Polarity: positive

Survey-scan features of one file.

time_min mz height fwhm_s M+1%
0.70 382.909 2.2e2 4 -
0.70 524.871 1.0e2 3 -
0.70 412.901 9.9e1 4 -
0.71 110.004 8.0e2 3 -
0.71 223.983 5.3e2 4 -
0.71 182.959 4.5e2 4 -
0.71 112.010 3.5e2 5 -
0.71 213.912 3.4e2 4 -
0.71 640.840 3.4e2 4 -
0.71 200.969 3.3e2 4 -
0.71 641.831 3.0e2 4 65
0.71 254.935 3.0e2 4 -
0.71 639.839 2.4e2 4 -
0.71 671.787 2.2e2 4 65
0.71 413.860 2.2e2 4 43
0.71 669.788 2.1e2 4 -
0.71 224.986 2.1e2 4 -
0.71 225.982 2.0e2 3 -
0.71 384.909 1.8e2 3 -
0.71 183.963 1.8e2 3 -
0.71 114.993 1.6e2 4 -
0.71 184.960 1.6e2 4 -
0.71 383.914 1.4e2 4 -
0.71 128.024 1.4e2 4 -
0.71 202.970 1.2e2 3 -
0.71 410.904 9.6e1 4 -
0.71 255.935 9.0e1 4 -
0.72 111.013 3.2e2 5 -
0.72 638.840 2.6e2 4 -
0.72 268.942 1.6e2 4 -
0.72 151.039 1.3e2 4 -
0.72 383.908 1.2e2 4 -
0.72 201.972 1.1e2 4 -
0.72 214.915 9.8e1 4 -
0.73 140.964 3.0e2 5 -
0.73 670.786 2.0e2 4 -
0.73 112.972 1.2e2 4 -
0.73 299.892 1.1e2 3 -
0.73 231.923 1.1e2 5 -
0.76 351.804 2.9e2 2 -
0.77 526.725 3.1e2 2 -
0.77 528.722 1.2e2 3 -
0.78 542.695 8.4e2 3 -
0.78 544.695 4.4e2 3 -
0.78 190.912 1.1e2 2 -
0.78 546.694 1.0e2 2 -
0.79 380.746 4.8e2 3 -
0.79 632.608 4.3e2 3 -
0.79 634.607 2.5e2 3 -
0.79 274.866 2.2e2 3 -
0.79 700.587 1.6e2 3 -
0.79 291.843 1.4e2 3 -
0.79 294.838 1.2e2 5 -
0.79 892.432 1.1e2 2 -
0.79 1058.349 1.0e2 2 -
0.79 290.835 2.7e3 3 -
0.79 206.877 1.7e3 3 -
0.79 122.926 1.0e3 4 -
0.79 292.836 9.1e2 3 -
0.79 458.744 6.4e2 3 -
0.79 208.881 5.4e2 3 -
0.79 548.656 3.0e2 3 -
0.79 124.927 2.3e2 3 -
0.79 790.500 9.6e1 2 -
0.82 175.118 3.2e2 3 -
0.82 204.868 1.9e2 2 -
0.83 185.031 1.1e3 2 -
0.83 105.116 1.4e2 2 -
0.83 340.788 1.4e2 2 -
0.83 187.029 9.9e1 3 -
0.83 167.022 8.3e1 2 -
0.84 446.732 9.7e1 3 -
0.85 174.894 1.8e2 5 -
0.85 258.104 1.1e2 2 -
0.85 305.123 1.0e2 4 -
0.85 120.071 8.6e1 4 -
0.85 148.058 6.9e2 5 -
0.85 147.076 5.7e2 5 -
0.85 104.075 3.8e2 2 -
0.85 102.060 2.0e2 4 -
0.86 130.048 5.8e2 4 -
0.86 215.015 2.5e2 3 -
0.88 219.022 3.0e2 4 -
0.88 104.110 2.4e2 4 -
0.89 455.086 2.0e3 2 20
0.89 249.030 8.7e1 2 -
0.90 293.052 1.1e3 3 -
0.91 490.150 5.0e2 5 24
0.91 116.071 4.9e2 3 -
0.91 134.049 1.2e2 10 -
0.92 543.095 1.2e3 3 23
0.92 335.051 3.9e2 2 15
0.92 289.081 1.2e2 3 -
0.92 163.061 9.0e1 3 -
0.92 361.117 8.7e1 3 -
0.93 325.099 5.2e2 3 -
0.93 127.042 2.9e2 3 -
0.93 503.179 2.2e2 3 -
0.93 145.052 1.8e2 5 -
0.93 123.059 1.8e2 2 -
0.93 161.093 1.7e2 4 -
0.93 505.148 1.6e2 2 -
0.93 219.098 1.1e2 3 -
0.93 261.033 9.6e1 3 -
0.94 365.087 4.4e2 6 15
0.94 1065.228 2.0e2 3 42
0.94 484.089 9.6e1 2 -
0.94 738.094 9.5e1 5 69
0.94 112.055 8.8e1 3 -
0.95 381.045 3.4e3 10 -
0.95 382.058 1.3e3 6 -
0.95 383.058 9.2e2 6 18
0.95 263.007 6.2e2 12 -
0.95 723.143 4.8e2 4 30
0.95 460.177 2.8e2 4 -
0.95 476.133 1.8e2 5 -
0.96 265.009 9.4e1 8 -
0.96 455.085 9.4e1 3 -
0.96 1201.130 8.4e1 5 -
0.96 277.023 2.7e2 8 -
0.96 859.054 1.4e2 8 31
0.97 118.090 2.8e2 4 -
0.97 623.015 1.5e2 3 -
0.98 623.027 1.5e2 4 -
0.98 280.941 1.1e2 2 -
0.99 516.973 1.9e2 8 16
1.02 476.137 9.4e1 6 -
1.32 118.090 2.3e2 3 -
1.32 484.088 1.7e2 2 -
1.32 152.059 1.1e2 4 -
1.33 124.042 9.2e1 3 -
1.41 133.036 1.2e2 6 -
1.42 150.060 1.9e2 6 -
1.49 242.985 2.4e2 4 -
1.49 169.013 2.4e2 4 -
1.49 449.953 8.7e1 4 -
1.50 113.032 9.7e1 5 -
1.51 129.022 2.3e2 4 -
1.51 393.964 2.1e2 5 21
1.51 437.950 2.0e2 4 -
1.51 139.007 1.7e2 7 12
1.52 139.005 2.0e2 5 10
1.52 438.957 1.7e2 3 -
1.53 409.006 9.7e1 5 -
1.53 673.139 9.2e1 5 35
1.53 381.067 8.5e1 8 -
1.54 337.076 2.8e2 4 19
1.62 130.053 9.0e1 14 -
1.81 322.071 3.4e2 3 35
1.81 643.126 2.7e2 3 26
1.82 330.049 1.4e2 3 -
1.83 332.121 2.6e2 3 -
1.84 113.038 2.9e2 5 -
1.85 229.152 8.9e1 8 -
1.87 269.153 1.0e2 4 -
1.87 147.047 1.0e2 4 -
1.88 182.076 7.2e2 5 -
1.88 165.053 4.8e2 5 13
1.88 136.077 2.7e2 4 -
1.88 307.070 2.4e2 4 21
1.88 613.122 2.1e2 3 -
1.88 183.083 1.2e2 3 -
1.88 407.978 1.2e2 3 -
1.88 123.048 9.2e1 3 -
1.89 307.065 2.1e2 5 -
1.89 101.028 2.0e2 5 -
1.89 346.040 1.3e2 2 -
1.89 289.967 8.6e1 4 -
1.95 348.053 5.2e2 3 -
1.95 132.103 3.8e2 4 -
1.98 269.100 9.5e2 4 21
1.98 136.061 7.5e2 2 13
1.98 268.573 2.2e2 2 -
2.04 132.099 5.9e2 3 -
2.05 284.090 1.6e2 3 -
2.05 133.108 1.0e2 4 -
2.11 346.102 9.4e1 4 -
2.13 334.150 1.2e2 4 -
2.16 229.150 1.1e2 4 -
2.18 261.138 1.5e2 2 -
2.27 351.089 8.6e1 4 -
2.39 217.151 9.9e1 3 -
2.45 247.123 1.1e2 2 -
2.54 121.087 1.4e2 4 -
2.54 131.051 8.4e1 4 -
2.55 120.078 6.9e2 2 -
2.55 167.090 2.2e2 3 -
2.55 131.054 8.6e1 4 -
2.60 434.137 1.6e2 5 -
2.60 368.087 9.1e1 2 -
2.71 220.115 3.8e2 3 -
2.72 219.128 3.2e2 3 -
2.77 404.130 1.2e2 7 -
2.85 203.135 2.1e2 2 -
2.85 233.146 1.9e2 3 -
2.87 189.125 8.4e1 3 -
2.92 474.148 5.8e2 3 25
2.93 243.129 1.1e2 2 -
2.93 342.199 1.0e2 3 -
2.93 135.106 9.6e1 4 -
